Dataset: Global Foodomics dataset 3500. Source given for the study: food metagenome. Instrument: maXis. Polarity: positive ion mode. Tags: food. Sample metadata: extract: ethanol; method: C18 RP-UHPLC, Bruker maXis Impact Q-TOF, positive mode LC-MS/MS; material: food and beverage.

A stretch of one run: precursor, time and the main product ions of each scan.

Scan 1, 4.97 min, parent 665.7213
#Mass Height
70.0670 4
86.0976 12
101.0717 3
118.0844 5
136.0751 12
155.0834 3
169.1342 6
181.0984 4
183.1505 5
197.1282 4
198.1296 3
199.1075 3
229.1527 7
230.1131 5
231.1703 12
240.0936 3
249.1606 11
250.1635 4
258.1099 10
259.1073 3
277.1556 5
292.1313 4
310.2102 3
324.2268 3
326.1692 3
355.1626 4
405.2113 10
406.2191 5
510.8081 6
534.2567 6
535.2560 3
539.9986 4
621.9314 3
622.0287 100
623.0251 14
631.3356 3

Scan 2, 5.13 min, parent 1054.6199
#Mass Height
120.0820 10
136.0754 40
169.1342 17
197.1277 15
199.1806 21
211.1439 18
227.1760 36
228.1780 9
231.1715 18
258.1087 24
292.1288 51
293.1329 12
310.2135 10
324.2286 14
390.2379 18
405.2151 13
407.2711 9
421.1725 49
441.3075 35
442.3122 14
518.2977 27
519.3019 11
534.2589 22
535.2643 9
619.3448 17
647.3392 72
648.3444 25
730.9493 19
731.4529 14
843.4603 14
898.5486 9
939.0430 14
939.5341 12
956.5483 16
996.0794 9
1054.6205 100

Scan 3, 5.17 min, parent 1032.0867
#Mass Height
86.0974 22
120.0817 38
136.0761 78
169.1335 83
183.1490 28
185.1653 41
197.1286 66
211.1426 24
213.1593 41
226.1183 18
258.1091 40
292.1289 36
310.2122 72
342.2387 76
405.2148 18
409.2806 19
421.1714 37
498.3079 18
615.8698 18
657.0378 24
657.3738 22
681.4187 100
681.9192 71
682.4214 33
744.0951 19
744.4246 18
781.4465 19
781.7855 22
921.5084 25
921.8414 33
922.1698 38
922.5073 23
985.0535 22
985.5594 21
995.6033 54
996.6014 28

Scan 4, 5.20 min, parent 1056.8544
#Mass Height
86.0974 35
120.0811 38
136.0759 82
169.1340 100
185.1652 48
197.1286 82
211.1445 33
213.1603 48
231.1708 79
258.1084 41
292.1295 50
310.2127 78
409.2811 26
421.1721 50
441.3076 79
615.8713 37
616.3730 26
657.0397 36
657.3734 34
672.4139 28
706.3946 28
730.9523 93
731.4534 83
731.9559 36
743.7567 33
744.0910 38
744.4260 27
781.4464 35
781.7856 34
782.1195 26
921.5104 55
921.8401 74
922.1740 61
922.5099 44
985.0542 37
985.5573 38

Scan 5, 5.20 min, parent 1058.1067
#Mass Height
86.0972 31
120.0811 38
136.0757 81
169.1337 92
185.1655 48
197.1288 81
211.1443 32
213.1599 47
231.1701 82
258.1084 43
292.1294 46
310.2126 83
409.2812 26
421.1726 52
441.3073 82
615.8701 40
616.3740 28
657.0395 30
657.3730 33
672.4127 25
706.3956 31
730.9520 100
731.4536 91
731.9537 36
743.7566 29
744.0910 39
744.4238 28
781.4468 31
781.7866 34
782.1194 27
921.5095 58
921.8400 71
922.1745 59
922.5114 42
985.0535 32
985.5563 34

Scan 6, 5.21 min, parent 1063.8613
#Mass Height
86.0974 33
120.0812 39
136.0756 71
169.1341 88
185.1648 47
197.1290 86
211.1449 34
213.1600 52
231.1707 84
258.1083 42
292.1298 49
310.2133 83
409.2819 31
421.1733 53
441.3085 82
615.8708 38
666.3846 31
666.7194 34
672.4113 30
715.7401 26
730.9530 100
731.4543 97
731.9558 35
753.1013 33
753.4351 42
790.7938 30
791.1299 38
930.8491 49
931.1829 79
931.5184 65
931.8528 45
999.0718 37
999.5720 37
1034.2505 28
1034.5923 40
1062.3523 29

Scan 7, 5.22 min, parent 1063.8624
#Mass Height
86.0972 36
120.0811 40
136.0759 83
169.1340 93
185.1651 46
197.1289 88
211.1442 36
213.1601 60
231.1706 85
258.1082 48
292.1292 54
310.2130 87
409.2816 27
421.1714 56
441.3076 84
615.8711 40
616.3735 25
666.3843 34
666.7187 38
672.4129 26
715.7398 31
730.9525 100
731.4536 93
731.9541 37
753.1017 31
753.4351 39
753.7672 26
791.1299 37
791.4656 27
930.8498 51
931.1838 77
931.5181 71
931.8539 39
999.0688 41
999.5732 43
1034.5935 37

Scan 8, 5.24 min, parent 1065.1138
#Mass Height
86.0973 34
120.0809 40
136.0755 75
169.1339 90
185.1653 44
197.1292 82
211.1442 31
213.1596 51
231.1705 76
258.1086 44
292.1297 43
310.2129 80
421.1722 51
441.3069 77
615.8719 39
616.3716 28
666.3843 33
666.7162 36
672.4138 29
715.7396 28
730.9519 100
731.4545 90
731.9551 36
753.1010 31
753.4356 44
753.7675 27
790.7952 29
791.1299 32
791.4625 30
930.8484 52
931.1850 77
931.5184 67
931.8493 39
999.0708 36
999.5728 37
1034.5938 37

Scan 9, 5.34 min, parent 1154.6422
#Mass Height
120.0819 46
136.0764 39
169.1343 39
197.1316 42
211.1445 37
231.1166 56
231.1694 46
258.1090 44
292.1264 41
310.2142 42
421.1733 56
441.3057 93
483.7421 45
519.2612 64
592.8015 38
604.3132 97
604.8158 55
605.3151 40
677.8512 90
678.3510 61
730.9532 77
731.4556 66
731.9532 38
734.3923 100
734.8953 85
735.3932 35
790.9344 67
791.4351 59
791.9357 40
1001.0154 71
1001.5143 81
1002.0149 56
1094.6707 41
1151.6915 75
1152.6923 44
1154.6448 37

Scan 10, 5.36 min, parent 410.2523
#Mass Height
280.1132 3
335.2182 14
336.2209 3
353.2313 9
410.2517 100

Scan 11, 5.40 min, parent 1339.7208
#Mass Height
136.0776 10
166.0614 14
169.1325 12
183.1505 14
197.1293 16
211.1432 15
244.1671 23
251.1507 15
280.1651 11
296.1967 22
298.1770 17
340.1638 11
395.2645 14
441.3028 10
453.2460 9
541.3060 11
542.3008 10
566.3287 9
576.2839 10
583.3269 13
596.8248 8
614.3376 9
681.4101 9
726.9001 100
727.4012 77
727.9028 44
728.3995 14
730.9476 13
731.4492 9
776.4324 11
870.4724 9
924.5283 10
935.5623 9
1151.7017 12
1192.6367 15
1193.6437 12

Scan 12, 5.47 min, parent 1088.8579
#Mass Height
86.0985 13
120.0817 25
136.0768 22
169.1334 29
183.1495 24
197.1297 29
211.1441 32
213.1614 12
226.1198 16
226.1573 15
231.1716 20
244.1647 31
296.1981 20
298.1756 24
340.1639 25
342.1755 12
376.2231 35
453.2448 21
455.2664 13
541.2993 30
542.3056 11
566.3252 17
583.3252 15
613.3329 14
726.8990 100
727.4034 92
727.9055 49
728.3997 21
731.4502 16
776.4285 14
870.4820 16
926.5038 14
927.0040 21
935.5540 21
936.5538 12
988.5490 19

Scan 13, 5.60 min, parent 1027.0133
#Mass Height
70.0667 24
86.0974 31
120.0808 60
136.0766 59
167.0806 22
169.1345 35
181.0972 38
183.1498 60
185.0922 55
197.1293 31
199.1072 22
211.1427 46
217.1337 58
226.1176 27
226.1559 37
231.1704 43
233.0951 100
245.1284 52
261.0907 39
268.1277 25
280.1655 53
286.1394 17
292.1293 25
298.1758 81
299.1807 18
323.1708 48
421.1723 21
429.2188 20
441.3088 28
479.7556 30
516.2553 20
615.8717 27
714.3826 29
730.9539 27
731.4407 25
958.5062 20

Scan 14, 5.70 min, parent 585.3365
#Mass Height
123.1167 19
159.0648 12
202.1078 11
216.1238 100
217.1269 15
242.1395 7
298.1937 4
324.2146 8
371.2161 23
372.2166 5
558.0163 9
585.3364 31

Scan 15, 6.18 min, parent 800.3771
#Mass Height
140.0698 5
152.0704 21
220.0370 7
294.0745 7
335.2578 78
336.2656 11
476.2844 5
536.2791 20
554.2889 100
555.2303 5
555.2892 23
566.2888 5
584.2966 12
585.3015 10
602.3060 9
765.3622 6
800.3813 12

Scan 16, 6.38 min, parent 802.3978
#Mass Height
220.0350 28
250.0459 5
268.0592 4
337.2104 4
337.2749 100
338.2776 26
339.2799 3
437.1868 3
466.1326 5
467.1462 2
556.3030 14
557.3115 2
784.3776 2

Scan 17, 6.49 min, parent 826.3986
#Mass Height
106.0661 3
122.0593 8
140.0704 10
152.0737 22
153.0727 4
170.0810 9
188.0923 11
203.0524 4
220.0387 8
276.0651 3
294.0710 9
350.1470 3
361.2748 77
362.2789 21
368.1525 5
390.1419 15
408.1513 6
470.1098 3
500.2738 4
502.2977 6
503.2981 6
562.2916 24
563.2914 5
580.3013 100
581.3055 46
582.3065 11
592.3063 5
610.3148 25
611.3143 7
626.2979 3
628.3289 11
647.3526 4
790.3644 7
791.3859 8
808.3956 4
824.3815 16

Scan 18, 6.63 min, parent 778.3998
#Mass Height
122.0607 4
134.0601 4
140.0705 6
152.0717 21
170.0799 3
188.0903 7
206.1010 2
220.0334 9
294.0768 6
313.2164 3
313.2741 76
314.2773 22
315.2766 2
350.1442 6
436.2819 2
437.1850 4
454.2915 6
514.2945 15
515.2988 5
532.3041 100
533.3075 27
534.3104 5
562.3165 13
563.3187 6
580.3251 15
581.3235 3
742.3690 5
743.3774 2
760.3813 4
761.3906 2
778.3973 9

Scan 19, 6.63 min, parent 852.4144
#Mass Height
122.0598 6
140.0708 8
152.0696 27
170.0789 4
188.0926 11
206.1050 4
220.0356 13
276.0620 4
294.0739 9
350.1444 4
368.1471 4
369.1616 3
387.2904 63
388.2942 19
389.2727 6
390.2773 3
437.1965 22
438.1907 4
511.2895 3
528.3110 10
534.2595 3
588.3093 17
589.3123 4
606.3179 100
607.3242 39
608.3127 7
618.3149 4
636.3308 19
637.3341 6
654.3425 11
655.3514 4
816.3891 4
817.3983 3
834.4034 7
835.4171 3
852.4128 9

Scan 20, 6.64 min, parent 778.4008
#Mass Height
122.0602 6
134.0608 2
140.0741 6
152.0699 15
153.0725 3
170.0820 3
188.0919 7
206.0981 3
220.0384 10
276.0612 3
294.0733 10
295.0794 3
313.2740 82
314.2759 20
315.2777 3
324.0880 3
350.1519 4
365.1100 4
368.1483 3
437.1956 4
454.2917 5
514.2903 20
515.2939 6
532.2093 2
532.3045 100
533.3074 24
534.3135 6
562.3157 16
563.3242 6
580.3287 10
581.3224 3
742.3782 4
760.3818 3
778.3948 11

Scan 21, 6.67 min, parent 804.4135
#Mass Height
152.0697 5
220.0370 22
250.0462 5
268.0589 3
286.0693 2
339.2899 100
340.2933 24
341.2975 3
430.1099 3
448.1218 3
466.1328 4
558.3197 12
559.3206 4
588.3258 3
606.3394 2
768.3922 2
804.4144 3

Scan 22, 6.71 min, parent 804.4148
#Mass Height
220.0382 16
250.0488 6
339.2909 100
340.2939 24
341.2952 4
466.1341 5
558.3245 14
559.3235 6
804.4117 5

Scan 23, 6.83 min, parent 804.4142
#Mass Height
122.0593 5
140.0693 10
152.0693 12
170.0763 4
188.0871 4
220.0370 12
294.0752 3
339.2900 95
340.2929 33
350.1479 5
474.3011 4
480.2999 5
481.3080 3
483.2520 3
540.3037 17
541.3126 7
542.3298 4
558.3177 100
559.3248 31
560.3298 10
570.3141 3
588.3316 16
589.3463 5
606.3444 12
607.3578 3
642.3555 3
786.4088 4
787.4107 4
804.4167 10

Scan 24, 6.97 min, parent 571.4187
#Mass Height
104.1073 3
184.0743 17
294.1964 2
297.2038 100
298.2077 16
299.2076 3

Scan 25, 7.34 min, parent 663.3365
#Mass Height
133.0870 4
177.1122 2
184.0740 4
365.1075 14
543.3817 2
621.9517 2
622.0287 37
623.0328 5
663.3359 100

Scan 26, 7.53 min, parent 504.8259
#Mass Height
80.0575 22
85.1025 22
89.0611 39
93.0702 18
121.0639 79
133.0874 92
134.0905 24
144.0789 21
147.0827 37
165.0908 47
177.1156 44
247.2056 100
291.2325 44
363.1792 21
407.2018 45
433.1925 46
434.1962 31
495.2583 27

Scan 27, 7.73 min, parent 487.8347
#Mass Height
87.0443 9
89.0605 47
102.0674 22
133.0857 100
144.0745 18
155.0977 11
166.0888 18
175.0968 10
177.1116 39
188.1050 9
207.0195 10
221.1396 20
253.2170 47
289.1607 17
303.1838 14
333.1843 22
391.1934 10
419.2235 11

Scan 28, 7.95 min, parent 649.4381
#Mass Height
85.0982 2
89.0606 4
124.0789 5
125.0005 4
133.0845 11
144.0764 3
166.0897 5
177.1113 3
178.1169 2
184.0736 100
185.0754 6
188.1042 2
221.1395 4
333.1881 3
377.2122 6

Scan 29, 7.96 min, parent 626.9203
#Mass Height
89.0607 14
102.0668 4
124.0808 5
131.0749 3
133.0844 25
144.0769 11
155.1012 3
166.0894 4
177.1109 20
188.1052 3
221.1389 5
283.1743 3
289.1620 3
309.2823 3
325.2007 4
325.2752 5
333.1894 6
365.1075 4
377.2177 3
413.2826 3
417.9821 3
463.2478 3
477.9942 3
507.2599 3
541.0118 5
542.0130 7
560.0225 3
622.0286 3
623.0323 28
624.0331 100
625.0352 14

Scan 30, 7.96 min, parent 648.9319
#Mass Height
89.0602 3
133.0855 7
144.0760 2
177.1124 4
184.0730 100
185.0767 4

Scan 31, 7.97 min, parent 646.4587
#Mass Height
124.9972 3
133.0840 12
175.0968 3
184.0731 100
305.2373 4
309.2776 5
643.3699 4

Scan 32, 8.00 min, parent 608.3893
#Mass Height
109.1014 7
155.1114 7
184.0722 82
198.1484 9
239.2356 6
309.2859 5
313.2719 5
352.1613 5
467.3730 100
468.3766 32
469.3844 6
553.2730 7
605.3823 5
608.3859 18

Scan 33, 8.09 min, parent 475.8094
#Mass Height
89.0602 16
133.0863 22
144.0752 16
177.1109 26
289.1598 10
318.9899 16
333.1895 28
472.8021 16
473.3016 13
475.8096 100

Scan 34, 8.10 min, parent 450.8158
#Mass Height
89.0605 100
133.0861 92
144.0747 35
177.1139 67
289.1650 24
333.1908 30
377.2148 37

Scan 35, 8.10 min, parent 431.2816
#Mass Height
89.0594 19
365.1025 10
428.2708 39
428.7736 18
431.2777 100

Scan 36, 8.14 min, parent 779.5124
#Mass Height
89.0579 1
133.0841 2
255.2317 9
256.2361 8
257.2361 1
305.2496 2
306.2555 1
309.2806 2
337.2064 2
365.1070 7
366.1096 1
423.0636 1
779.5132 100

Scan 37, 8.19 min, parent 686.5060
#Mass Height
89.0615 10
133.0853 11
163.0597 3
177.1142 6
184.0746 9
255.2316 100
256.2378 17
257.2341 5
305.2481 3
309.2797 3
365.1049 4
499.4056 4

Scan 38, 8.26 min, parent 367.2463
#Mass Height
173.1123 5
209.0656 6
229.1125 9
305.0820 5
365.1047 100
367.2433 18

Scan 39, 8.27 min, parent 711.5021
#Mass Height
365.1069 13
365.2663 4
366.1085 3
367.2457 100
368.2489 22
369.2496 4

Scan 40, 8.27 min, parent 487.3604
#Mass Height
307.1093 9
363.1322 3
363.1718 16
419.2422 3
485.1135 3
485.3850 4
487.3616 100
